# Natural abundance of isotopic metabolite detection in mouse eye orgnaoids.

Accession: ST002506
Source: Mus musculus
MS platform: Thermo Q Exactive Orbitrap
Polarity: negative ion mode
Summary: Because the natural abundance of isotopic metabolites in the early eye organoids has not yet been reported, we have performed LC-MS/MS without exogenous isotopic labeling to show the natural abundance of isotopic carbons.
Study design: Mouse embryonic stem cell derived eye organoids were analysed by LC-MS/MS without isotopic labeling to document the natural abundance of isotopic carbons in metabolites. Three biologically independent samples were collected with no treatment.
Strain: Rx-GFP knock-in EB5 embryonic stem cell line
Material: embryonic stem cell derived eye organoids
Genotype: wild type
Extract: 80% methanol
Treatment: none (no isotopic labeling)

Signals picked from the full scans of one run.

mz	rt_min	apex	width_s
91.0314	2.05	7.2e5	6
90.0193	2.05	7.2e5	8
89.0017	2.05	5.3e5	10
91.0510	2.08	7.4e5	8
146.9829	2.08	6.1e5	7
227.0867	2.08	4.0e5	7
123.0483	2.08	2.9e5	7
74.0240	2.08	2.3e5	7
416.9726	2.20	5.8e4	22
336.1306	2.23	3.9e4	15
156.9977	2.25	3.7e4	44
91.0510	2.28	6.3e5	8
89.0026	2.31	3.6e5	10
130.0509	2.31	1.0e5	20
119.0169	2.34	3.7e5	90
88.9366	2.34	1.3e5	15
265.0748	2.34	9.6e4	14
400.9986	2.34	3.9e4	22
61.0203	2.37	3.3e5	14
89.0342	2.37	1.1e5	15
89.0437	2.37	9.9e4	10
113.0243	2.37	4.1e4	41
89.0019	2.39	2.4e5	5
220.0688	2.39	1.4e5	22
203.0298	2.39	7.7e4	25
204.0263	2.39	5.9e4	19
222.0659	2.39	4.9e4	15
218.0064	2.39	3.6e4	24
236.9921	2.42	2.2e5	51
184.0101	2.42	1.7e5	46
343.0374	2.42	9.8e4	14
92.0112	2.42	5.4e4	44
154.0370	2.42	4.9e4	24
92.0338	2.45	2.5e5	12
89.0473	2.48	3.1e5	46
280.1599	2.48	3.8e4	34
116.0682	2.48	3.7e4	12
122.0246	2.51	1.1e5	10
116.0627	2.51	7.7e4	17
605.7340	2.51	4.6e4	10
146.0247	2.51	3.9e4	31
89.0476	2.54	3.3e5	7
89.0013	2.54	1.6e5	7
741.0569	2.54	5.4e4	10
92.0587	2.54	4.5e4	40
351.1308	2.56	1.5e5	10
92.0320	2.56	8.3e4	44
85.0299	2.56	6.3e4	30
92.0120	2.56	3.9e4	12
783.0702	2.59	2.0e5	12
719.0731	2.59	6.4e4	12
89.0042	2.59	6.1e4	15
645.0529	2.59	4.2e4	10
298.9428	2.59	3.7e4	8
489.2772	2.62	2.3e5	13
130.0508	2.62	1.2e5	7
88.9374	2.62	9.3e4	20
495.2420	2.62	8.1e4	12
89.0368	2.62	5.3e4	25
116.0753	2.62	4.9e4	25
462.2050	2.62	3.6e4	7
89.0350	2.65	9.1e4	24
804.4052	2.65	8.6e4	10
90.0477	2.65	7.3e4	40
534.2617	2.65	5.5e4	8
116.0758	2.65	5.2e4	32
239.0675	2.65	4.1e4	12
820.3980	2.65	3.6e4	7
555.2873	2.68	1.4e5	12
421.2269	2.68	9.5e4	10
571.2607	2.68	8.2e4	10
433.2150	2.68	6.0e4	15
457.2495	2.68	4.3e4	7
337.1513	2.71	7.5e5	12
89.0033	2.71	1.5e5	20
307.1947	2.71	1.1e5	13
669.2988	2.71	1.0e5	12
321.2107	2.71	8.3e4	10
615.2977	2.71	6.4e4	12
659.3682	2.71	5.2e4	10
351.2210	2.71	3.6e4	8
447.0707	2.71	3.5e4	10
293.1791	2.73	5.9e5	10
89.1133	2.73	2.7e5	57
309.1741	2.73	1.6e5	12
479.2835	2.73	9.2e4	8
337.2055	2.73	9.0e4	8
323.1897	2.73	8.9e4	10
367.2162	2.73	7.4e4	10
465.3053	2.73	6.9e4	8
353.2155	2.73	4.5e4	7
507.3687	2.73	4.5e4	8
381.2318	2.73	3.8e4	7
335.1533	2.73	3.7e4	8
136.0339	2.73	3.6e4	36
353.2005	2.76	1.1e5	12
98.9499	2.76	1.1e5	17
417.2103	2.76	6.5e4	7
407.1877	2.76	6.3e4	8
557.0307	2.76	4.3e4	8
